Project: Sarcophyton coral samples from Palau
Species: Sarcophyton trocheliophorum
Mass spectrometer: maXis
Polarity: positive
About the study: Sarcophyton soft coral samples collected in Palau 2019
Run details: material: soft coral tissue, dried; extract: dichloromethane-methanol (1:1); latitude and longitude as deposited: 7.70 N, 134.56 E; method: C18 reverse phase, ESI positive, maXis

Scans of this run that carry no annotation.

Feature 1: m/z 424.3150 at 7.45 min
strong (>30%): 424.315
medium (5-30%): 136.045 360.314
weak (<5%): 109.018 137.051 150.063 153.029 178.097 179.102 206.131 220.146 221.151 248.181 276.213 290.233 346.298 361.315 362.320 409.290 410.297 422.251 422.300

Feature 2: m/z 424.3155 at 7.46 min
strong (>30%): 424.315
medium (5-30%): 136.045 150.063 360.314
weak (<5%): 109.019 122.028 137.052 151.066 153.029 178.097 206.131 220.148 221.151 248.182 276.214 290.233 318.264 346.298 361.318 409.292 410.292 422.300

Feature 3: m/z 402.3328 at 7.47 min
strong (>30%): 338.331
medium (5-30%): 108.016 339.334
weak (<5%): 340.339

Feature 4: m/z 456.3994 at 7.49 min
strong (>30%): 84.993 456.400
medium (5-30%): 144.075 397.321
weak (<5%): 85.997 95.051 145.078 277.274 295.287 313.297 398.323 399.331

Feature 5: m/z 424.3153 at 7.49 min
strong (>30%): 424.315
medium (5-30%): 136.044 150.063 360.313
weak (<5%): 109.020 125.027 133.073 137.049 148.044 154.987 173.109 178.095 206.132 220.148 248.180 276.214 290.234 307.180 346.296 361.320 409.287 422.299

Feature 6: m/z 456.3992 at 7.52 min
strong (>30%): 84.993 456.400
medium (5-30%): 144.074 189.080 397.322
weak (<5%): 83.049 95.052 97.069 151.122 163.070 180.073 185.111 295.284 314.190 325.196 343.186 398.329 399.329 453.334 454.271 454.330 454.420

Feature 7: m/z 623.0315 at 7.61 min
strong (>30%): 477.985 540.004 623.032
medium (5-30%): 289.928 331.943 351.950 393.963 413.970 415.964 455.981 457.978 475.989 541.004 558.014
weak (<5%): 291.927 339.277 353.943 395.959 559.017

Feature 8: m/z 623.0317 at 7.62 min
strong (>30%): 477.985 540.003 623.031
medium (5-30%): 331.943 351.951 393.962 413.969 415.966 455.982 475.989 541.005 558.015
weak (<5%): 289.929 353.945 457.977

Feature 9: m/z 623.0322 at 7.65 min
strong (>30%): 477.984 540.003 623.032
medium (5-30%): 289.930 331.943 351.948 393.963 413.969 415.966 455.984 475.989 541.006 558.015
weak (<5%): 395.956 457.978 478.983 559.017

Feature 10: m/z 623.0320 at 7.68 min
strong (>30%): 540.004 623.033
medium (5-30%): 289.928 331.943 351.950 393.962 413.969 415.965 455.982 475.991 477.984 541.007 558.016
weak (<5%): 290.916 457.978

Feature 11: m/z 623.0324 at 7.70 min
strong (>30%): 477.986 540.003 623.032
medium (5-30%): 289.930 331.942 351.950 393.962 413.969 415.964 455.982 457.979 475.988 541.007 558.015
weak (<5%): 290.912 291.926 329.946 353.944 373.955 395.959 559.016

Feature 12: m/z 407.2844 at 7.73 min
strong (>30%): 98.951 154.984
medium (5-30%): 173.073 191.084
weak (<5%): 85.066 107.051 124.972 136.972 155.989 407.284

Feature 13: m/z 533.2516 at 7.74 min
strong (>30%): 515.239 516.243 533.251
medium (5-30%): 338.176 463.244 481.255 487.249 500.216 505.259 517.244 531.370
weak (<5%): 147.090 173.088 339.180 451.244 461.229 471.253 472.212 477.244 482.262 501.227 506.257

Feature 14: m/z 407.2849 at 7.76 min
strong (>30%): 98.951 154.984
medium (5-30%): 173.072
weak (<5%): 85.066 107.054 116.964 124.972 136.972 149.069 155.989 172.998 175.086 191.084 391.336

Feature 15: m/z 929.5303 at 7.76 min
strong (>30%): 929.531
medium (5-30%): 653.314
weak (<5%): 163.050 184.051 451.247 566.553 567.562 654.324 679.337 680.344 681.327 767.469 768.478 926.565 927.555

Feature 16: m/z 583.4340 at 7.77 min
strong (>30%): 105.038 133.072 135.090 147.089 157.075 159.093 175.124 185.111 307.217 451.250 483.211 511.209 558.015 580.493 583.431
medium (5-30%): 109.070 121.072 123.087 173.107 195.096 259.192 315.193

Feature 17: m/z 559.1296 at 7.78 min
strong (>30%): 559.129
weak (<5%): 165.065 223.045 224.048 225.025 225.042 227.024 267.985 285.003 286.993 299.050 300.052 301.044 302.046 355.059 356.059 357.058 358.061 374.089 457.284 467.379 556.354

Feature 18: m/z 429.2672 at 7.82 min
strong (>30%): 429.265
medium (5-30%): 83.049 93.035 123.088 131.054 143.060 145.073 147.090 155.058 157.077 159.092 165.067 173.108 185.108 187.122 215.130 239.160 318.152 367.176 367.219 409.341 427.299

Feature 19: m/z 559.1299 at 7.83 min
strong (>30%): 559.129
medium (5-30%): 95.054 243.177 302.202 357.057 375.244 457.282 541.379 556.357 557.360
weak (<5%): 133.071 149.070 160.058 189.071 219.080 224.042 225.026 257.249 258.178 260.183 303.153 347.203

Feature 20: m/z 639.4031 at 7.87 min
strong (>30%): 338.174 339.180 639.403
medium (5-30%): 262.237 323.186 324.194 325.198 340.185 500.478 518.488 637.392
weak (<5%): 186.043 270.109 280.247 337.167 341.196 355.175 357.194

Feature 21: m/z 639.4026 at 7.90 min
strong (>30%): 338.175 339.180 639.401
medium (5-30%): 262.237 280.250 324.193 325.202 340.186 357.194 500.482 501.483 518.491 637.396
weak (<5%): 84.992 147.089 159.091 186.043 270.106 337.166 341.195 355.179 519.488

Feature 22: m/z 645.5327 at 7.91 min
strong (>30%): 262.237 264.253 280.249 500.478 501.484 502.493 503.498 518.489 520.504 521.507 522.521 643.434
medium (5-30%): 263.243 265.256 325.201 341.200 357.196 504.499 519.494 523.527 642.424 643.234

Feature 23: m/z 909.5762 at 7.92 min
strong (>30%): 909.576
medium (5-30%): 459.302 460.307 501.243 849.554
weak (<5%): 424.312 431.311 441.220 442.217 461.311 473.251 474.250 501.309 502.251 755.430 850.561 851.558 852.559 891.588 905.535 906.528 907.536

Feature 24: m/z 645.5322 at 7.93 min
strong (>30%): 262.237 264.253 280.249 500.479 501.481 502.493 503.498 518.490 520.505 521.509 522.521 523.526 643.432
medium (5-30%): 121.072 256.247 263.241 265.255 341.198 357.189 519.496 641.937 642.425

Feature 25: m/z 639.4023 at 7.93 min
strong (>30%): 324.193 338.174 339.178 639.400
medium (5-30%): 262.237 280.247 323.184 325.197 337.168 340.185 341.194 355.179 500.480 518.490 637.395
weak (<5%): 84.993 119.054 175.089 297.195 326.209 357.190 501.485

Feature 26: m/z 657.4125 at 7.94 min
strong (>30%): 341.197 355.179 654.566 655.402 657.414
medium (5-30%): 84.992 278.269 280.252 325.201 338.173 339.181 340.188 342.204 343.213 356.180 357.195 371.173 373.188 516.506 534.517 654.393 655.571

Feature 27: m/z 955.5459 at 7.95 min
strong (>30%): 955.546
medium (5-30%): 679.331
weak (<5%): 347.086 390.025 517.272 680.335 681.335 793.492 794.497

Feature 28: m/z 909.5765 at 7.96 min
strong (>30%): 905.535 906.531 907.538 909.580
medium (5-30%): 459.304 541.372 654.318 655.325 851.560 852.564
weak (<5%): 104.074 158.938 184.048 339.180 390.028 460.302 500.486 542.361 562.462 653.315 656.325 849.561

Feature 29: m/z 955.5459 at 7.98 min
strong (>30%): 955.545
medium (5-30%): 679.334
weak (<5%): 334.236 338.173 517.275 541.367 542.366 639.403 653.313 654.315 680.339 681.329 705.349 793.488 794.507 953.547 953.621

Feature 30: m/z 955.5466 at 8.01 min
strong (>30%): 955.546
medium (5-30%): 653.314
weak (<5%): 307.216 491.258 541.368 542.376 654.319 679.329 705.347 706.346 793.488 794.482 953.596

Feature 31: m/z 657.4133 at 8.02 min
strong (>30%): 310.179 339.181 341.199 355.178 357.193 534.521 654.569 655.401 655.569 657.414
medium (5-30%): 84.993 311.182 327.185 338.174 339.243 342.203 343.214 356.181 371.177 373.191 516.506 541.372

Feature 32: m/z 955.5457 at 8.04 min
strong (>30%): 955.547
medium (5-30%): 541.371 542.375 653.316
weak (<5%): 105.035 184.051 315.187 327.218 331.215 339.193 355.174 440.309 451.246 529.237 643.417 654.319 679.339 705.338 793.489 938.611 953.537 953.608

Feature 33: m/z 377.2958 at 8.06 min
strong (>30%): 123.051 179.120 377.297
medium (5-30%): 95.052 109.032 180.122 321.231 322.234 359.287
weak (<5%): 93.035 109.071 119.053 124.055 131.055 133.072 135.055 147.090 157.077 161.112 303.216 335.245 375.213

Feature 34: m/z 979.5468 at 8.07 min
strong (>30%): 979.549
medium (5-30%): 659.427 677.314 705.352
weak (<5%): 313.173 338.174 341.200 397.236 404.256 541.368 623.413 657.406 660.458 661.435 678.308 706.346 817.491 976.585 976.654 977.566 977.625 977.713

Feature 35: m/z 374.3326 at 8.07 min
strong (>30%): 123.051 179.119 321.231
medium (5-30%): 81.035 95.051 107.055 109.036 109.071 119.053 131.057 133.072 135.088 137.068 145.072 147.090 161.108 173.109 203.162 249.146 335.251 359.287 372.180

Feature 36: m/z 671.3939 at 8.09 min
strong (>30%): 311.150 325.130 355.179 371.174 669.214
medium (5-30%): 262.237 326.132 337.167 339.145 339.182 341.196 353.166 356.179 372.181 528.514 529.515 546.524 547.526 578.170 579.168 669.418 671.396

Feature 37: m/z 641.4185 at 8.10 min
strong (>30%): 262.236 338.173 339.180 500.478 502.494 518.492 520.503 639.404 641.419
medium (5-30%): 263.239 264.253 280.249 324.194 340.184 341.196 355.179 357.191 501.482 519.490 533.169 535.174 638.405

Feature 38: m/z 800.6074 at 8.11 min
strong (>30%): 800.608
medium (5-30%): 104.074 132.073 184.050
weak (<5%): 86.061 105.078 161.070 178.089 185.054 340.220 358.228 361.264 375.213 444.316 472.359 483.278 544.349 738.548 759.526 797.485 798.462 798.595

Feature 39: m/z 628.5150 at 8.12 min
strong (>30%): 628.515
medium (5-30%): 84.993 145.022 151.121 169.136 625.421
weak (<5%): 95.052 109.067 144.074 149.069 204.102 237.054 295.175 325.200 338.175 339.177 355.181 609.415 625.038 626.423 626.499 626.539

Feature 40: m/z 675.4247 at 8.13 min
strong (>30%): 339.181 341.198 343.212 355.178 357.192 371.172 673.417 675.424
medium (5-30%): 175.087 325.126 325.204 337.165 340.183 356.182 359.210 373.187 529.515 547.306 547.523 548.530 661.404 672.403

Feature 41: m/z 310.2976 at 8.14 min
strong (>30%): 310.298
medium (5-30%): 72.007 97.067 100.041 114.060 128.078 142.096 156.111 170.132 184.149 198.163 240.217 268.283
weak (<5%): 69.031 93.034 107.054 109.073 130.096 149.105 212.180 218.850 230.124

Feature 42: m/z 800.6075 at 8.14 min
strong (>30%): 800.608
medium (5-30%): 104.074 132.073 184.050
weak (<5%): 105.078 133.074 173.108 178.084 185.054 313.262 325.205 333.229 355.178 361.263 362.265 472.366 544.348 758.525 797.527 798.485 798.533 798.601

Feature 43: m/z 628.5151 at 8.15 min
strong (>30%): 628.513
medium (5-30%): 84.993 145.023 151.121 169.135 204.103 625.422 626.421
weak (<5%): 95.053 109.069 144.074 145.074 239.220 257.233 295.177 338.175 339.182 355.179 372.268 611.421 625.027 626.507

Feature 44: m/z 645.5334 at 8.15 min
strong (>30%): 262.237 264.253 280.248 500.480 502.494 518.489 520.504 522.522 642.421 643.430
medium (5-30%): 263.241 265.256 281.252 325.201 341.197 343.217 357.191 501.484 503.495 519.493 521.510 523.522

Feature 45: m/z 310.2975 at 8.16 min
strong (>30%): 72.006 128.077 256.248 310.299
medium (5-30%): 88.043 102.057 107.053 109.070 114.060 142.095 156.109 170.130 184.145 268.282
weak (<5%): 83.048 97.957 184.862 198.165 230.123 240.210

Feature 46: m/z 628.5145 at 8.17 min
strong (>30%): 628.514
medium (5-30%): 84.992 109.069 144.074 145.022 151.122 169.132 338.173 625.417 626.424
weak (<5%): 81.033 95.051 119.053 204.105 239.220 257.230 299.185 309.211 325.210 337.170 339.179 625.039

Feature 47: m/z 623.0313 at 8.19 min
strong (>30%): 477.985 540.003 623.032
medium (5-30%): 309.206 331.943 351.950 393.963 413.970 415.965 455.982 475.989 541.005 558.013
weak (<5%): 269.921 289.929 457.980

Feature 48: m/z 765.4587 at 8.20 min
strong (>30%): 765.458
medium (5-30%): 489.241 517.275 763.499
weak (<5%): 119.053 121.071 133.072 143.056 157.075 184.050 305.198 333.233 340.222 428.367 490.246 491.250 518.274 704.471 747.456 762.530 762.569 763.567

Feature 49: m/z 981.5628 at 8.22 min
strong (>30%): 981.563
medium (5-30%): 679.331
weak (<5%): 333.228 334.234 347.084 365.095 517.275 680.334 681.335 705.347 706.350 819.506 820.512

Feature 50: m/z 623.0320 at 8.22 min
strong (>30%): 540.004 623.032
medium (5-30%): 331.942 351.951 393.964 413.970 415.965 455.981 475.990 477.984 541.005 558.014
weak (<5%): 289.931 290.914 353.944 355.178 457.978 478.981

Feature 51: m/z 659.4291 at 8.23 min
strong (>30%): 337.164 339.181 657.417 659.427
medium (5-30%): 84.992 278.268 297.189 311.183 325.201 338.166 340.186 341.196 343.213 355.178 356.184 357.193 371.172 516.510 532.471 534.521 656.426 656.561

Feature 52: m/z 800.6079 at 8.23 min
strong (>30%): 800.607
medium (5-30%): 104.075 132.074 184.051
weak (<5%): 93.036 105.076 119.055 145.072 157.074 161.108 178.083 211.126 333.233 355.183 356.185 359.251 361.264 472.363 545.362 583.369 797.514 798.528

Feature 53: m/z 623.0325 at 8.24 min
strong (>30%): 477.984 540.004 623.031
medium (5-30%): 331.942 351.950 393.962 413.971 415.967 455.982 475.989 541.006 558.015
weak (<5%): 289.931 373.955 457.978 478.984

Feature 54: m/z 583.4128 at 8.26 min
strong (>30%): 84.993 107.053 119.055 123.085 131.058 133.073 143.062 144.068 145.075 149.106 157.078 169.075 171.092 185.111 197.110 199.127 207.095 211.130 221.116 263.162 269.161 275.165

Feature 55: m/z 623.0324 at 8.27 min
strong (>30%): 477.985 540.004 623.032
medium (5-30%): 289.929 331.942 351.948 393.962 413.970 415.966 455.981 457.979 475.989 541.004 558.015
weak (<5%): 269.921 329.948 333.939 373.953 478.984

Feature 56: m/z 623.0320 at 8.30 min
strong (>30%): 540.004 623.033
medium (5-30%): 331.943 351.949 393.964 413.970 415.965 455.983 457.979 475.988 477.985 541.006 558.014
weak (<5%): 289.928

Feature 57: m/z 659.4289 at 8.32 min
strong (>30%): 659.428
medium (5-30%): 339.181 341.197 343.213 355.180 356.180 357.191 371.175 516.511 534.523 656.410 657.419
weak (<5%): 278.267 325.204 327.216 337.165 340.187 343.184 372.183 373.190 517.512 656.573

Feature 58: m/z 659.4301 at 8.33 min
strong (>30%): 659.430
medium (5-30%): 339.182 341.196 355.178 357.193 656.418 657.416
weak (<5%): 278.270 325.203 327.219 337.165 340.184 343.214 356.182 359.206 371.173 373.187 516.512 534.520 535.524 638.421 656.575

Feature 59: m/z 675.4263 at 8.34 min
strong (>30%): 262.237 339.180 341.195 355.176 371.175 529.513 547.525 673.413 675.425
medium (5-30%): 325.128 327.181 327.217 343.215 356.182 357.194 359.207 373.189 389.187 507.265 548.531 672.399 672.446

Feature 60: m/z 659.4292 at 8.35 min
strong (>30%): 659.429
medium (5-30%): 657.418
weak (<5%): 278.269 311.183 325.200 339.181 341.198 343.215 355.177 356.182 357.196 358.193 371.174 373.190 375.206 516.510 534.522 535.528 638.410 639.413 656.413 656.570

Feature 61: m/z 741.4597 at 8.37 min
strong (>30%): 184.051 741.457
medium (5-30%): 104.073 159.089 161.069 313.260 355.180 491.257 493.274 555.492 559.431 708.469 708.968 720.543 721.551 738.552 739.462 739.560
weak (<5%): 185.053 213.142 314.267 738.468

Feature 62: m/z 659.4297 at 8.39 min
strong (>30%): 339.182 355.179 657.417 659.429
medium (5-30%): 278.268 325.203 327.220 340.188 341.195 342.204 343.178 343.213 357.191 358.198 359.211 371.174 373.188 516.508 534.522 535.524 656.412 656.566

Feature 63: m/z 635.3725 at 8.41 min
strong (>30%): 337.166
medium (5-30%): 338.169 635.372
weak (<5%): 147.091 321.170 339.179 355.178 632.413 633.231 633.422
